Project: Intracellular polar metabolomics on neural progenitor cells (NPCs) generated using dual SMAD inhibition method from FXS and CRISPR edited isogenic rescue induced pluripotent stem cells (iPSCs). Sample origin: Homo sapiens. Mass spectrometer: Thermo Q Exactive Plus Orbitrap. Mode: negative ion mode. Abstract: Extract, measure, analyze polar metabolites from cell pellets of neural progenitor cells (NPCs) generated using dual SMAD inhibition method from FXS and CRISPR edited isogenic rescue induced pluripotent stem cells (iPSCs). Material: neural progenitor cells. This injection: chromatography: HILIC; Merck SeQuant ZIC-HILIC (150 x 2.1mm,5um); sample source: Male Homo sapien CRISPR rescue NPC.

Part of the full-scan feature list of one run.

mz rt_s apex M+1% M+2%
154.086 267 8.9e4 - -
220.084 267 8.8e4 - -
180.041 267 8.1e4 - -
190.061 267 7.9e4 - -
262.067 267 7.1e4 - -
146.081 268 5.2e5 - -
82.953 268 2.7e5 - -
400.055 268 9.5e4 18 -
470.046 269 3.7e5 23 -
322.077 269 2.0e5 - -
321.081 269 7.2e4 - -
394.065 270 7.0e4 - -
218.092 271 2.3e5 - -
281.099 271 1.2e5 - -
452.036 271 1.1e5 32 -
243.081 274 1.1e5 - -
90.026 274 7.6e4 - -
84.950 275 4.2e5 - -
115.014 277 1.4e5 - -
94.991 277 1.2e5 - -
97.003 277 1.2e5 - -
126.019 277 1.2e5 - -
137.071 277 1.1e5 - -
136.039 277 1.1e5 - -
154.061 277 1.0e5 - -
139.974 277 7.3e4 - -
195.067 277 7.1e4 - -
94.982 278 8.6e4 - -
130.050 280 5.7e5 - -
121.003 280 8.6e4 - -
95.060 280 8.3e4 - -
187.108 280 7.4e4 - -
171.077 280 6.9e4 - -
201.089 281 1.2e5 - -
189.041 281 1.2e5 - -
172.051 281 1.2e5 - -
170.046 281 1.1e5 - -
140.045 281 1.1e5 - -
115.050 281 1.1e5 - -
141.066 281 1.0e5 - -
104.024 281 9.6e4 - -
144.019 281 9.5e4 - -
216.052 281 9.1e4 - -
186.041 281 8.1e4 - -
123.030 281 7.8e4 - -
103.002 281 7.7e4 - -
176.065 281 6.6e4 - -
181.050 282 3.5e5 - -
178.072 282 9.5e4 - -
160.070 284 8.4e4 - -
84.027 284 6.8e4 - -
216.088 285 4.3e5 - -
144.029 285 1.2e5 - -
149.054 285 8.2e4 - -
139.039 285 8.2e4 - -
94.982 288 9.5e4 - -
94.989 290 3.5e5 - -
147.044 290 1.4e5 - -
351.133 290 1.3e5 - -
204.063 290 8.2e4 - -
338.037 291 4.5e5 12 7
143.070 292 7.6e4 - -
135.038 292 6.6e4 - -
195.905 294 1.2e5 - -
144.066 295 1.2e5 - -
152.034 295 8.7e4 - -
150.041 297 1.1e5 - -
175.024 297 8.8e4 - -
267.066 297 8.7e4 - -
137.986 297 7.9e4 - -
206.046 297 7.4e4 - -
172.070 298 1.3e5 - -
197.083 298 1.1e5 - -
158.054 298 9.1e4 - -
78.958 298 8.6e4 - -
121.059 298 8.0e4 - -
215.057 298 7.9e4 - -
207.088 298 7.7e4 - -
84.027 298 7.5e4 - -
149.071 298 7.3e4 - -
149.054 298 6.7e4 - -
217.084 298 6.6e4 - -
123.030 300 9.4e4 - -
79.029 300 8.2e4 - -
123.066 300 7.0e4 - -
192.052 300 6.7e4 - -
294.888 301 1.1e5 - -
103.002 301 8.1e4 - -
117.927 301 7.4e4 - -
167.034 301 6.9e4 - -
174.961 303 1.2e5 - -
94.982 303 1.0e5 - -
111.044 303 7.1e4 - -
124.006 303 6.8e4 - -
162.959 303 6.8e4 - -
170.996 304 5.8e5 - -
174.954 304 5.8e5 - -
210.931 304 1.6e5 - -
154.086 304 8.2e4 - -
170.081 304 7.5e4 - -
220.101 304 6.7e4 - -
233.924 305 3.1e5 - -
194.939 305 2.5e5 - -
286.912 305 2.1e5 - -
234.921 305 2.0e5 - -
293.891 305 1.7e5 6 -
218.068 305 1.1e5 - -
104.024 305 9.7e4 - -
97.003 305 9.0e4 - -
117.045 305 8.7e4 - -
312.899 305 7.5e4 - -
118.903 305 6.6e4 - -
116.034 307 3.5e5 - -
135.030 307 3.4e5 - -
155.946 307 3.4e5 - -
156.943 307 2.2e5 - -
140.045 307 1.6e5 - -
162.022 307 1.4e5 - -
140.967 307 1.4e5 - -
94.040 307 1.1e5 - -
134.972 307 1.1e5 - -
103.998 307 1.0e5 - -
180.077 307 1.0e5 - -
199.037 307 9.9e4 - -
136.990 307 9.7e4 - -
139.039 307 9.5e4 - -
288.909 307 9.4e4 - -
217.072 307 9.3e4 - -
100.003 307 9.2e4 - -
201.089 307 9.2e4 - -
144.019 307 9.0e4 - -
115.050 307 8.7e4 - -
187.073 307 8.3e4 - -
220.083 307 7.9e4 - -
186.041 307 7.5e4 - -
84.019 307 7.0e4 - -
122.054 307 7.0e4 - -
193.090 307 6.9e4 - -
411.090 307 6.6e4 - -
406.903 307 1.9e5 - -
311.902 307 1.0e5 - -
310.902 308 4.9e5 - -
94.992 308 1.5e5 - -
370.869 308 1.4e5 - -
270.976 308 1.3e5 - -
336.899 308 8.1e4 - -
251.071 308 7.8e4 15 -
146.045 310 2.7e5 - -
181.071 310 8.0e4 - -
132.867 310 6.8e4 - -
130.929 313 6.9e4 - -
115.014 315 1.5e5 - -
118.004 315 1.3e5 - -
182.046 315 1.2e5 - -
97.003 315 1.2e5 - -
158.054 315 1.2e5 - -
213.078 315 1.1e5 - -
190.062 315 1.1e5 - -
149.054 315 1.0e5 - -
106.036 315 1.0e5 - -
170.046 315 9.5e4 - -
115.029 315 9.2e4 - -
123.066 315 8.1e4 - -
186.041 315 7.3e4 - -
216.052 315 7.0e4 - -
187.098 315 6.7e4 - -
94.003 317 3.1e5 - -
178.061 317 1.8e5 - -
191.057 317 1.8e5 - -
137.046 317 1.3e5 - -
79.029 317 1.1e5 - -
172.051 317 9.8e4 - -
96.044 317 8.7e4 - -
144.019 317 8.2e4 - -
178.073 317 8.0e4 - -
76.003 318 2.2e5 - -
197.083 318 8.2e4 - -
119.043 318 7.0e4 - -
391.909 319 1.7e5 24 -
235.953 320 6.8e5 - -
314.931 320 1.5e5 - -
95.060 320 9.1e4 - -
162.939 320 8.2e4 - -
154.959 320 6.9e4 - -
111.044 320 6.6e4 - -
295.921 320 6.5e4 - -
100.003 321 1.1e5 - -
315.928 321 8.1e4 9 -
236.953 321 7.6e4 - -
209.949 323 9.7e4 - -
322.069 323 4.1e5 9 4
150.055 324 8.1e4 - -
154.086 324 6.6e4 - -
489.035 324 6.1e5 23 14
567.012 324 1.1e5 - -
299.066 324 6.8e4 - -
101.023 326 6.9e5 - -
93.045 326 8.7e4 - -
143.070 326 8.4e4 - -
404.105 326 7.0e4 - -
